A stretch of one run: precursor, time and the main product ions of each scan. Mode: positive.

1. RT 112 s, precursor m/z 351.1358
115.041, 17.3
151.027, 17.3
169.084, 12.1
173.045, 13.4
177.990, 11.3
178.996, 13.4
191.058, 18.1
209.077, 17.3
219.055, 28.3
237.062, 24.3
255.046, 19.2
332.061, 12.6
341.904, 12.0
351.138, 100.0

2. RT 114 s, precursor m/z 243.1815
103.040, 44.5
154.080, 32.6
165.087, 19.1
176.073, 50.4
198.986, 33.1
202.114, 36.9
203.089, 43.2
203.108, 30.9
219.063, 28.8
227.148, 38.1
243.179, 100.0

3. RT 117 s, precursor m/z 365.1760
97.047, 7.0
184.069, 5.5
211.240, 5.8
257.122, 4.2
258.081, 5.8
262.910, 5.9
275.962, 6.9
303.145, 22.7
319.996, 5.0
320.886, 5.7
321.021, 6.4
341.163, 7.7
363.231, 7.3
365.180, 100.0

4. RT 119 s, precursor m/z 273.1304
136.109, 4.3
159.095, 5.4
174.979, 4.9
176.066, 5.6
184.082, 5.3
202.140, 7.5
229.081, 6.1
230.081, 12.5
248.052, 5.4
252.959, 5.1
254.916, 4.3
255.040, 3.9
266.713, 1.3
273.130, 100.0

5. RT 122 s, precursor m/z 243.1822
102.091, 23.3
102.107, 9.7
123.121, 8.6
123.134, 9.6
147.116, 6.3
149.097, 6.3
154.058, 18.5
176.071, 37.2
189.110, 6.2
205.014, 5.5
224.167, 4.5
227.029, 4.9
231.005, 6.1
243.182, 100.0

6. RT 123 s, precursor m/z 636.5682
176.073, 100.0
178.071, 36.5
295.041, 13.6
314.837, 12.7
347.010, 11.3
356.019, 18.4
370.882, 16.8
413.082, 14.9
472.782, 16.8
479.018, 11.6
479.460, 13.3
509.084, 14.6
617.030, 10.3
621.989, 12.4

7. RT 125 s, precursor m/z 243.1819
97.029, 13.4
102.092, 26.2
105.033, 12.9
169.066, 17.7
176.071, 40.3
178.035, 13.3
178.985, 10.5
189.124, 15.3
209.087, 21.9
241.141, 13.8
243.183, 100.0

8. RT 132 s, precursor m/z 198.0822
119.003, 0.9
126.044, 1.0
132.043, 2.6
139.051, 1.1
141.054, 1.3
145.015, 1.1
145.050, 1.8
154.057, 11.5
157.014, 0.9
163.028, 1.9
175.026, 1.0
176.070, 22.1
177.073, 1.7
198.083, 100.0

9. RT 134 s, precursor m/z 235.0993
160.062, 8.4
161.827, 5.2
167.063, 7.3
169.062, 8.5
182.070, 14.7
189.023, 6.5
191.064, 9.4
204.084, 5.7
207.031, 11.3
213.087, 12.4
217.111, 6.4
219.052, 10.2
221.944, 8.0
235.100, 100.0

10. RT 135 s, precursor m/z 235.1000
131.002, 3.5
132.045, 4.7
138.027, 4.2
149.010, 3.2
182.070, 10.9
193.141, 3.2
204.082, 3.7
207.029, 4.2
209.069, 3.3
213.091, 6.0
215.977, 3.6
219.056, 10.1
227.121, 3.3
235.103, 100.0

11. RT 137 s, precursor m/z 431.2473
101.061, 15.1
145.086, 14.7
163.093, 9.9
175.039, 8.0
207.121, 7.1
219.120, 20.4
220.126, 10.6
225.128, 6.9
299.173, 8.5
302.818, 6.9
386.930, 6.8
395.156, 41.9
396.158, 6.8
431.249, 100.0

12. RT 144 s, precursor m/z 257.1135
102.091, 6.1
133.087, 4.3
145.050, 8.8
146.060, 4.2
154.064, 3.9
161.044, 3.9
167.062, 9.8
182.070, 30.2
189.077, 6.4
204.084, 19.1
213.092, 4.6
235.091, 4.4
239.148, 8.6
257.115, 100.0

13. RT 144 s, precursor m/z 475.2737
101.061, 13.5
133.085, 17.1
145.085, 4.5
177.109, 6.5
233.137, 5.2
313.195, 5.2
314.832, 4.7
329.882, 4.4
351.129, 7.4
369.217, 5.2
439.193, 10.6
440.189, 7.5
446.848, 5.2
475.273, 100.0

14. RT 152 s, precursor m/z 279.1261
86.097, 6.1
145.058, 4.0
167.063, 4.9
182.069, 3.8
183.070, 7.0
189.076, 3.8
204.084, 10.8
211.090, 4.1
219.053, 5.0
226.099, 7.3
233.104, 4.2
235.098, 4.0
237.090, 3.9
279.126, 100.0

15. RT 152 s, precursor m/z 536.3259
101.058, 10.7
133.086, 20.3
181.047, 11.2
195.120, 18.5
239.109, 10.6
467.248, 51.9
470.181, 10.0
489.229, 75.5
490.225, 15.9
508.507, 12.4
519.306, 100.0
519.415, 9.4
520.034, 11.3
520.313, 17.7

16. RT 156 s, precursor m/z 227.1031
101.095, 4.4
158.119, 3.8
161.032, 4.0
163.035, 2.6
175.061, 5.1
183.073, 8.6
191.058, 8.0
205.088, 16.3
206.094, 3.7
208.997, 4.2
209.018, 6.5
209.082, 3.7
209.154, 4.9
227.103, 100.0

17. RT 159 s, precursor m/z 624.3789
101.057, 7.3
133.086, 21.6
145.086, 9.3
177.111, 11.8
207.120, 6.7
533.316, 5.4
555.301, 63.7
556.303, 20.4
577.278, 12.0
607.353, 100.0
608.355, 32.8
609.368, 8.9
622.026, 9.8
624.378, 84.8

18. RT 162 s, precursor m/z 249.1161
161.064, 7.1
176.081, 2.0
177.044, 1.1
183.076, 1.6
187.074, 1.5
189.044, 3.0
205.064, 1.3
205.090, 5.5
207.051, 5.5
218.098, 1.9
227.106, 15.5
233.069, 4.5
246.803, 1.2
249.117, 100.0

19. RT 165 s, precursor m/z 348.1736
123.116, 5.6
167.070, 4.8
194.099, 5.1
202.107, 16.2
216.124, 13.4
219.054, 6.4
243.144, 4.4
248.110, 5.0
250.154, 12.2
337.677, 4.7
338.889, 5.1
345.678, 5.5
346.171, 11.6
348.176, 100.0

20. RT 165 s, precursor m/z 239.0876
89.060, 23.4
130.998, 13.2
154.023, 11.3
168.928, 10.5
173.051, 9.1
177.118, 10.4
192.993, 12.6
195.117, 2.9
220.105, 7.4
221.033, 9.5
223.145, 9.9
228.984, 17.4
239.088, 100.0

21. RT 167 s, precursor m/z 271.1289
157.081, 2.0
174.071, 1.6
183.078, 5.1
189.047, 3.7
205.091, 5.3
207.055, 4.1
227.105, 3.8
233.064, 2.9
240.107, 3.5
249.116, 25.2
251.079, 5.5
251.116, 1.7
252.959, 3.3
271.130, 100.0

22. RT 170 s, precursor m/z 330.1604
89.059, 1.4
133.085, 2.5
189.040, 1.4
189.074, 2.4
207.053, 2.1
219.055, 2.1
220.094, 1.5
233.068, 1.9
286.139, 2.5
305.158, 1.5
307.105, 2.5
308.149, 11.7
322.177, 2.0
330.161, 100.0

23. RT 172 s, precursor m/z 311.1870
107.071, 55.3
119.047, 27.6
133.089, 100.0
137.062, 29.1
151.044, 25.4
177.110, 49.1
181.046, 38.4
185.121, 27.4
207.128, 37.9
239.150, 31.1
246.115, 31.1
294.926, 28.1
295.210, 25.9
300.880, 35.7

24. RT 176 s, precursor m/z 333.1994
87.051, 17.5
89.060, 100.0
133.087, 74.6
145.084, 27.6
149.056, 19.9
157.087, 14.9
177.111, 14.3
189.114, 26.9
222.140, 15.3
233.137, 19.7
239.151, 22.1
245.145, 14.8
295.163, 17.4
331.203, 31.5

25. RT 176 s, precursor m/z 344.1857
115.041, 11.1
133.088, 14.9
181.047, 10.8
189.054, 9.7
191.065, 11.7
209.076, 12.5
217.099, 11.3
225.102, 8.5
227.035, 18.1
254.138, 100.0
255.143, 9.8
261.116, 10.3
307.142, 17.1
309.153, 8.8

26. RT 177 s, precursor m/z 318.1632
89.057, 2.6
129.029, 1.3
173.079, 1.3
177.110, 4.0
206.882, 1.5
219.098, 1.7
284.176, 1.5
289.108, 1.3
302.193, 1.4
307.111, 1.5
307.690, 1.5
307.892, 1.5
316.158, 8.5
318.164, 100.0

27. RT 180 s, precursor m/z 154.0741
91.022, 20.2
106.124, 13.5
110.069, 20.8
113.964, 13.7
121.033, 14.1
122.028, 15.2
131.975, 17.7
133.018, 12.0
134.958, 25.5
136.106, 16.0
142.979, 13.9
154.074, 100.0

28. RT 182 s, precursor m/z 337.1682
89.060, 16.2
133.086, 16.3
177.113, 5.8
188.102, 7.3
189.040, 3.4
221.142, 3.3
233.069, 10.2
240.109, 7.0
277.098, 4.3
283.168, 3.4
315.158, 9.5
318.198, 3.7
329.190, 13.2
337.169, 100.0

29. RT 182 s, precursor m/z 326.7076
89.060, 68.6
103.054, 13.0
107.071, 20.4
133.086, 100.0
177.114, 19.3
177.160, 13.1
178.115, 14.4
202.106, 17.5
221.139, 29.8
283.177, 35.9
297.102, 16.9
306.095, 13.5
316.116, 15.9
319.371, 13.8

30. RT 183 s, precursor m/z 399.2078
133.086, 7.2
174.066, 3.6
219.053, 3.7
220.926, 4.1
261.077, 3.5
301.142, 3.7
307.147, 3.4
339.194, 5.6
350.205, 4.3
388.228, 5.3
388.721, 8.7
396.700, 19.1
397.201, 6.4
399.209, 100.0

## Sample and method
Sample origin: Homo sapiens
Instrument: maXis
Study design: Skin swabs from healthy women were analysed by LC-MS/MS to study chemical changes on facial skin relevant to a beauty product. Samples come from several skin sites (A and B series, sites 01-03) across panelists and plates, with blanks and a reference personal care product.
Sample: clinical group: healthy; extract: ethanol-water 1:1; method: C18 reverse phase, ESI positive, maXis; material: facial skin swab
Title: Shiseido skin samples
